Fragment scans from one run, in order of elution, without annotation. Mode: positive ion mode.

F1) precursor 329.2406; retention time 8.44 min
(329.2413) 100; (286.2810) 63; (229.2311) 33; (113.1330) 29; (222.1635) 28; (216.8973) 25; (148.1031) 25; (327.0941) 25; (150.1347) 24; (288.1324) 24; (327.1697) 22; (215.9341) 21; (268.2692) 21; (286.3145) 21; (327.2309) 21; (249.2534) 20; (270.8799) 17; (289.1505) 17; (259.0756) 16; (285.2682) 11; (327.2993) 11; (281.8534) 8

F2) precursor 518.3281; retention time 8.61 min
(187.0958) 100; (488.3309) 72; (518.3337) 71; (313.3121) 48; (197.2266) 40; (255.2713) 38; (515.3603) 36; (256.2732) 28; (250.1874) 24; (381.3150) 24; (213.2144) 23; (256.1469) 23; (381.2839) 22; (510.3660) 21; (243.9472) 21; (464.8763) 20; (482.8015) 20; (101.0591) 20; (117.1174) 20; (199.2356) 20; (372.3606) 19; (515.4045) 19; (211.1013) 18; (358.1926) 18; (389.3622) 18; (419.2657) 18; (507.9632) 18; (117.0959) 17

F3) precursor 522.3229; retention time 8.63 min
(488.3345) 100; (488.8384) 69; (466.3154) 59; (111.0809) 37; (142.1698) 35; (489.3389) 35; (135.0061) 31; (188.1062) 31; (279.2073) 31; (385.9266) 30; (520.3370) 30; (520.8184) 30; (184.8938) 27; (316.7542) 26; (320.9439) 26; (518.9080) 25; (520.4188) 25; (131.8934) 25; (455.3446) 24; (130.0441) 23; (411.3390) 23; (447.3285) 23; (519.4830) 22; (399.4092) 21; (390.1763) 20; (412.3471) 20; (517.4357) 20; (519.3252) 20

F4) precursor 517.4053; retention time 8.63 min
(187.0970) 100; (381.2892) 50; (255.2700) 40; (515.3633) 34; (313.3150) 33; (479.3799) 27; (488.3276) 27; (245.1394) 26; (403.8922) 26; (314.9963) 25; (389.3472) 25; (447.2191) 23; (111.0516) 23; (333.1186) 23; (138.1060) 21; (182.2111) 21; (313.9835) 21; (153.1714) 21; (411.3334) 21; (117.0938) 20; (207.2103) 19; (386.8733) 17; (315.0211) 17; (192.1564) 15; (218.9247) 14; (514.4026) 13; (411.3778) 13; (488.8203) 11

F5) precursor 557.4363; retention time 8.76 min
(557.4361) 100; (553.8829) 25; (226.9549) 17; (273.2268) 13; (353.9189) 10; (555.3766) 10; (382.7462) 10; (216.9237) 9; (554.3900) 9; (554.8619) 9; (299.2675) 9; (401.9381) 9; (329.1958) 9; (429.2713) 9; (213.1068) 8; (365.8714) 8; (521.0536) 8; (270.9749) 8; (301.1364) 8; (271.9914) 7; (283.2684) 7; (396.8235) 7; (441.2787) 7; (287.9467) 7; (128.9500) 7; (239.7657) 7; (522.3263) 7; (555.5218) 7

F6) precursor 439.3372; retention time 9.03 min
(439.3378) 100; (437.2375) 25; (147.9772) 13; (436.3514) 12; (249.1530) 11; (419.9872) 11; (314.6605) 9; (301.1573) 8; (437.3039) 7; (362.7341) 7; (391.2143) 7; (321.0790) 7; (371.1590) 6; (410.9536) 6; (435.7571) 6; (399.7270) 5; (433.7073) 5; (320.8687) 5; (193.1340) 3; (434.4992) 3; (258.2213) 3

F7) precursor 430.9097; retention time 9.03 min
(226.9506) 100; (329.8680) 17; (158.9619) 17; (227.9646) 15; (134.0895) 12; (429.2780) 11; (207.2587) 11; (228.9569) 11; (90.9804) 10; (117.0937) 10; (429.3213) 10; (177.1161) 10; (226.8661) 9; (428.3567) 9; (294.9367) 8; (224.0780) 8; (227.0820) 7; (370.1360) 7; (429.2958) 6; (228.0456) 6; (238.2214) 6; (428.3032) 6; (290.7634) 5

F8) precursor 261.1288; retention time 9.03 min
(261.1300) 100; (259.0797) 15; (100.0255) 10; (200.1242) 8; (215.9430) 8; (146.8875) 7; (258.7653) 3

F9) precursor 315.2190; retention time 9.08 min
(313.2113) 100; (155.8404) 89; (214.0173) 88; (244.9336) 82; (297.9954) 82; (134.9991) 80; (250.1752) 73; (313.1657) 66; (245.1143) 64; (293.0723) 63; (198.0213) 45; (313.2714) 43; (199.2413) 32; (252.1970) 20; (119.1181) 11

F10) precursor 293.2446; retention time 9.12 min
(160.1337) 100; (293.2476) 64; (291.1412) 27; (142.1234) 25; (102.0960) 21; (144.8660) 19; (226.9513) 19; (273.2191) 19; (144.1268) 18; (161.1366) 15; (274.2213) 15; (158.9612) 13; (157.1972) 13; (143.1227) 12; (158.9963) 12; (98.0628) 11; (156.9502) 11; (148.0498) 9; (273.2796) 5

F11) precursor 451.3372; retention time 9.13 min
(451.3372) 100; (338.0543) 20; (153.9282) 18; (247.0246) 17; (448.7727) 16; (111.0493) 15; (315.9184) 15; (405.8217) 15; (413.1349) 15; (449.1100) 15; (239.0268) 14; (370.9289) 14; (216.7889) 12; (204.9189) 11; (448.3428) 11; (419.2655) 11; (363.1624) 10; (381.2958) 10; (410.3364) 10; (226.9649) 10; (387.3504) 10; (403.2799) 10; (449.2047) 10; (315.0241) 6; (385.8596) 3; (376.9342) 2

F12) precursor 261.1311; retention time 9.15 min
(261.1319) 100; (133.8821) 14; (122.1033) 13; (202.0034) 12; (136.0739) 10; (259.0817) 10; (192.9790) 9; (161.9710) 8; (134.9388) 8; (235.9230) 4; (172.9455) 3

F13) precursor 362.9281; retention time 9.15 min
(226.9518) 100; (361.1399) 16; (226.8748) 14; (227.9519) 13; (265.9565) 11; (158.9668) 9; (361.1889) 9; (90.9769) 9; (360.1458) 9; (221.1412) 8; (361.0604) 8; (360.2704) 8; (361.2343) 8; (360.3120) 7; (360.3725) 7; (129.9870) 6

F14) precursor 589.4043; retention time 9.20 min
(589.4061) 100; (587.4119) 23; (541.8679) 14; (134.9989) 13; (315.0122) 13; (230.9246) 13; (267.1523) 13; (252.8766) 13; (226.9539) 12; (264.9287) 12; (310.3086) 12; (554.3778) 12; (363.1699) 12; (518.3677) 12; (292.7279) 11; (445.8178) 11; (586.3905) 11; (450.9295) 11; (521.1489) 10; (586.9510) 10; (525.2595) 10; (587.2933) 10; (408.6650) 10; (587.3451) 10; (259.1302) 10; (451.8893) 10; (545.2410) 10; (420.8807) 9

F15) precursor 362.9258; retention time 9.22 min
(158.9644) 100; (226.9508) 88; (361.3214) 49; (294.9350) 37; (296.9103) 33; (343.1151) 33; (293.2524) 28; (361.2381) 27; (361.1463) 25; (297.0784) 24; (298.2492) 23; (360.2138) 23; (361.1020) 21; (301.2053) 18; (227.9462) 8

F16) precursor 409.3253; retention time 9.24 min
(409.3260) 100; (270.9782) 31; (407.1887) 25; (402.3094) 17; (135.0031) 17; (340.2900) 17; (227.9584) 16; (233.9073) 15; (250.1718) 12; (298.0020) 12; (338.3288) 11; (272.9803) 11; (336.3258) 10; (183.8505) 10; (237.8867) 9; (206.8921) 9; (407.2904) 9; (407.2181) 8; (407.4310) 6; (142.1150) 4; (407.4752) 3

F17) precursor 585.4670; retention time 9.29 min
(585.4685) 100; (315.0040) 19; (583.4243) 14; (268.1519) 9; (135.0059) 9; (243.9067) 9; (583.4596) 9; (270.9825) 9; (582.4025) 8; (427.0766) 8; (227.2019) 7; (522.9044) 7; (243.9471) 7; (336.9229) 7; (226.9541) 6; (386.3524) 6; (447.9113) 6; (449.9329) 6; (270.8472) 6; (583.3875) 6; (498.1743) 6; (272.9704) 6; (312.9828) 6; (379.9172) 6; (511.3641) 6; (519.3859) 6; (582.3593) 6; (583.5029) 6

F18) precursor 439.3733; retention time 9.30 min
(439.3760) 100; (437.2329) 27; (148.8331) 11; (301.9073) 11; (367.3235) 10; (303.9474) 9; (437.3664) 9; (371.2013) 8; (129.9850) 8; (235.0438) 8; (401.1727) 8; (307.0397) 8; (430.6830) 7; (300.9882) 7; (316.2441) 7; (371.1591) 7; (301.2230) 7; (368.9005) 6; (125.9710) 6; (306.8897) 5; (326.1412) 5; (417.2835) 5; (383.7361) 4; (435.7531) 4; (421.0443) 3; (433.8441) 3; (177.8824) 3; (420.4319) 3

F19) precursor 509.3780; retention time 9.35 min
(509.3803) 100; (507.7898) 5; (226.9420) 4; (507.3214) 4; (255.8092) 4; (277.7123) 4; (152.0402) 3; (506.1971) 3; (111.1164) 3; (471.9180) 3; (90.9769) 3; (197.0756) 3; (421.3216) 3; (506.3493) 3; (505.0515) 3; (112.0477) 3; (490.4619) 3; (315.2360) 3; (231.1302) 2; (487.3991) 2; (161.1162) 2; (398.9791) 2; (420.2276) 2; (129.9871) 2; (173.8155) 2; (374.8794) 2; (487.7990) 2; (304.2733) 2

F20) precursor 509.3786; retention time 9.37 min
(509.3799) 100; (507.3322) 7; (507.2972) 6; (507.8059) 3; (507.3960) 3; (489.3035) 3; (358.1848) 3; (473.8395) 3; (494.3924) 3; (271.2010) 2; (373.3321) 2; (205.1753) 2; (327.1949) 2; (363.9896) 2; (236.2412) 2; (197.0784) 2; (439.1534) 2; (506.3808) 2; (346.4076) 2; (265.9566) 2; (362.0747) 2; (501.6894) 2; (506.3236) 2; (507.2051) 2; (167.1689) 2; (276.9932) 2; (307.9782) 2; (372.1794) 2

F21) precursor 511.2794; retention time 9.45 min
(142.9402) 100; (509.3836) 68; (511.2853) 30; (509.3265) 25; (309.9788) 15; (271.0796) 14; (508.2901) 14; (143.9380) 14; (372.1677) 13; (389.0637) 13; (144.9258) 12; (203.0854) 12; (265.9143) 12; (509.4709) 12; (352.8899) 11; (509.6910) 11; (508.5549) 11; (473.2114) 11; (509.2614) 11; (509.2104) 10; (401.1045) 10; (427.3025) 10; (509.1161) 10; (394.9109) 9; (365.0229) 9; (292.9356) 8; (371.1510) 8; (507.3260) 8

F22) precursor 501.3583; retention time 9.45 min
(501.3533) 100; (226.9504) 60; (362.9257) 58; (499.3599) 25; (498.8977) 18; (498.8118) 16; (448.9158) 14; (165.0144) 13; (431.3018) 13; (227.9595) 12; (431.9348) 12; (432.4065) 12; (437.2452) 11; (458.9306) 11; (184.8907) 11; (318.2678) 11; (430.9058) 11; (159.0113) 10; (174.9429) 10; (180.9690) 10; (430.7486) 10; (481.2106) 10; (320.8683) 10; (86.9583) 10; (363.9439) 10; (257.2467) 9; (298.0362) 9; (431.4180) 9

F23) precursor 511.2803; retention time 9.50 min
(142.9424) 100; (469.3283) 40; (226.9522) 38; (184.9073) 25; (103.0535) 23; (142.9658) 23; (156.9903) 21; (265.9602) 21; (270.9822) 21; (507.8175) 20; (309.9928) 20; (144.9382) 19; (135.0107) 18; (149.1368) 17; (509.3654) 17; (128.0546) 16; (508.3237) 16; (508.5917) 16; (411.0991) 15; (154.9870) 12; (442.8526) 12; (509.2112) 12; (509.4313) 11; (488.2570) 10; (184.8883) 8

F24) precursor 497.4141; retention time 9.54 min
(497.4141) 100; (226.9517) 70; (495.3928) 14; (494.5650) 11; (495.5661) 11; (169.0317) 11; (404.4636) 9; (428.2740) 8; (294.9376) 8; (306.9662) 8; (295.9681) 8; (495.8448) 8; (301.1294) 7; (494.3834) 7; (471.0278) 7; (90.9788) 7; (348.2509) 7; (495.8935) 7; (227.9493) 7; (316.3145) 6; (362.9292) 6; (372.0948) 6; (491.8556) 6; (272.3131) 6; (463.2757) 6; (494.2153) 6; (477.7419) 6; (137.1299) 6

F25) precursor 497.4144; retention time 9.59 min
(226.9507) 100; (362.9297) 54; (494.5584) 33; (158.9620) 32; (495.2436) 22; (399.3332) 21; (495.5172) 17; (96.0532) 17; (183.8721) 17; (243.9378) 17; (440.4558) 17; (441.3166) 17; (495.2879) 17; (495.3644) 17; (284.2676) 16; (495.5720) 15; (495.8540) 15; (301.7862) 13; (494.2289) 13; (495.4552) 13; (228.2741) 13; (438.9910) 12; (294.9405) 12; (457.3209) 11; (494.5962) 11; (228.9722) 10; (385.9770) 10; (164.1694) 10

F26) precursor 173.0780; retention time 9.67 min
(173.0783) 100; (115.9337) 11; (161.1137) 8; (171.0588) 8; (93.8831) 7; (171.1445) 3; (132.0624) 3

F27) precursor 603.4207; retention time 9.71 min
(603.4208) 100; (600.4152) 16; (226.9576) 14; (469.9188) 14; (601.4369) 14; (600.4917) 13; (317.1667) 11; (601.4715) 11; (601.4248) 10; (464.9017) 9; (600.4575) 9; (601.3160) 9; (537.4020) 9; (447.2814) 8; (129.9939) 8; (465.2006) 8; (599.6841) 8; (601.7571) 8; (332.9545) 8; (316.1518) 7; (338.0908) 7; (601.3481) 7; (339.8422) 7; (600.3196) 7; (539.9425) 7; (434.2460) 7

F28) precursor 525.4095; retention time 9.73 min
(525.4108) 100; (460.2358) 11; (425.2970) 9; (523.8734) 8; (523.1904) 8; (489.2458) 7; (432.4931) 6; (435.2414) 6; (483.2162) 6; (326.0041) 6; (522.2849) 6; (225.7729) 6; (456.1505) 6; (459.2160) 6; (507.4142) 6; (252.8846) 6; (389.8450) 6; (270.3133) 5; (346.3480) 5; (476.7546) 5; (523.2537) 5; (272.3227) 5; (522.5856) 5; (428.5125) 5; (523.5991) 5; (523.3770) 5; (318.3634) 5; (388.8672) 4

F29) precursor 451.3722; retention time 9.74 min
(451.3728) 100; (449.1969) 37; (449.2824) 23; (449.3728) 22; (409.3166) 22; (430.9053) 22; (224.8857) 19; (382.2826) 18; (363.9171) 18; (381.1900) 18; (338.9436) 17; (381.3032) 16; (226.9766) 14; (316.0171) 14; (333.7863) 6; (448.7932) 4

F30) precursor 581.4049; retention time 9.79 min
(581.4102) 100; (158.9608) 27; (568.3571) 25; (535.8887) 22; (257.2303) 20; (437.2320) 19; (547.8686) 18; (379.9201) 17; (561.5031) 17; (126.8746) 17; (431.9092) 16; (446.8849) 16; (513.9628) 16; (135.0079) 15; (482.0483) 14; (578.3402) 14; (579.3559) 14; (579.4571) 14; (446.9774) 14; (578.4790) 14; (242.9621) 13; (320.8856) 13; (536.8751) 13; (529.8248) 13; (178.8573) 12; (448.9487) 12; (563.4052) 12; (309.9855) 12

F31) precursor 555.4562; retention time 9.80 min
(555.4580) 100; (226.9529) 28; (303.1461) 25; (552.8839) 25; (488.6960) 23; (265.9610) 22; (430.9056) 20; (485.3801) 19; (552.3666) 19; (148.0183) 18; (339.3470) 18; (553.6494) 18; (484.3984) 18; (128.9522) 17; (202.9889) 16; (235.2449) 16; (519.3286) 16; (258.9380) 15; (469.3835) 15; (284.9052) 15; (469.2025) 15; (480.7131) 15; (485.3450) 15; (470.3412) 14; (553.2256) 14; (352.8935) 14; (513.3683) 13; (552.6359) 13

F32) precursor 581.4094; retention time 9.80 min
(581.4112) 100; (556.9438) 12; (226.9485) 12; (319.0529) 10; (578.6523) 10; (107.9672) 9; (546.2963) 9; (205.1153) 9; (446.8903) 9; (404.9319) 9; (430.9138) 9; (579.1264) 9; (159.1142) 8; (325.8750) 8; (523.9512) 8; (413.2762) 8; (579.3320) 8; (255.2301) 7; (255.9333) 7; (264.2715) 7; (265.9630) 7; (310.9785) 7; (513.9592) 7; (578.3843) 7; (134.9989) 6; (308.3309) 6; (350.8889) 6

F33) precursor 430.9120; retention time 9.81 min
(226.9509) 100; (158.9614) 15; (201.0711) 12; (362.9271) 11; (89.8887) 11; (294.9388) 10; (363.9379) 10; (429.3160) 10; (429.1970) 9; (428.2763) 9; (197.1733) 8; (311.2909) 8; (90.9864) 7; (295.0888) 7; (227.9573) 6; (298.0258) 6; (226.9108) 5; (363.3367) 5

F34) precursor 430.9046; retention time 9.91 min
(226.9521) 100; (362.9263) 47; (429.3165) 29; (158.9642) 18; (294.9426) 16; (292.9636) 14; (428.3158) 14; (311.3100) 11; (228.9576) 11; (90.9790) 11; (429.1858) 10; (429.2364) 10; (429.2906) 10; (123.1195) 9; (430.9089) 9; (217.1001) 9; (311.2962) 9; (362.9926) 9; (361.2278) 9; (185.9046) 8; (264.9812) 8; (295.9380) 8; (227.9623) 8; (107.9695) 8; (218.9219) 7; (411.1278) 7; (319.9217) 6; (363.9335) 6

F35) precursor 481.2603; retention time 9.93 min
(481.2604) 100; (143.0444) 21; (327.1920) 20; (414.2609) 20; (177.1984) 18; (209.0392) 17; (431.0429) 17; (213.0665) 16; (226.9504) 16; (411.9189) 16; (390.6993) 15; (479.2623) 15; (82.9510) 15; (309.9833) 11; (478.2303) 11; (478.3000) 10; (411.1559) 10; (479.4061) 10; (198.2147) 8; (396.4082) 6

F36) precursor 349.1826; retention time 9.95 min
(349.1850) 100; (347.1262) 17; (200.1638) 14; (176.1852) 13; (231.1972) 13; (160.1353) 12; (347.1776) 10

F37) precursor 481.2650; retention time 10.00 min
(188.0677) 100; (226.9559) 93; (247.0934) 88; (331.0798) 78; (273.9412) 76; (394.2430) 66; (478.2969) 61; (313.1020) 54; (479.4226) 51; (281.2223) 44; (409.9736) 44; (135.0013) 41; (345.0237) 37; (346.6966) 34; (477.1246) 25; (394.1363) 20; (298.3422) 15

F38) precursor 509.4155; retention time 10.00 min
(509.4181) 100; (507.4085) 87; (507.3365) 84; (507.2007) 78; (474.3119) 60; (273.0098) 57; (210.0673) 55; (255.1381) 52; (507.8822) 49; (507.8302) 48; (507.7701) 40; (308.9954) 39; (439.0534) 38; (503.7465) 38; (506.2510) 38; (237.9603) 36; (423.1129) 35; (273.0690) 32; (423.1620) 32; (433.1022) 32; (441.2997) 32; (323.9380) 31; (493.4327) 31; (270.9847) 29; (226.9529) 28; (438.2512) 28; (403.1520) 26; (506.6093) 22

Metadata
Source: Homo sapiens
MS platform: maXis
Study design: Skin swabs from many body sites of two healthy volunteers were analysed by LC-MS/MS to map the molecular composition of the skin surface in 3D. Beauty products used by the subjects and blanks are also included.
Run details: clinical group: healthy; method: electrospray ionization (positive), C18 reverse phase, maXis Impact; extract: ethanol-water (1:1); material: skin swab
Title: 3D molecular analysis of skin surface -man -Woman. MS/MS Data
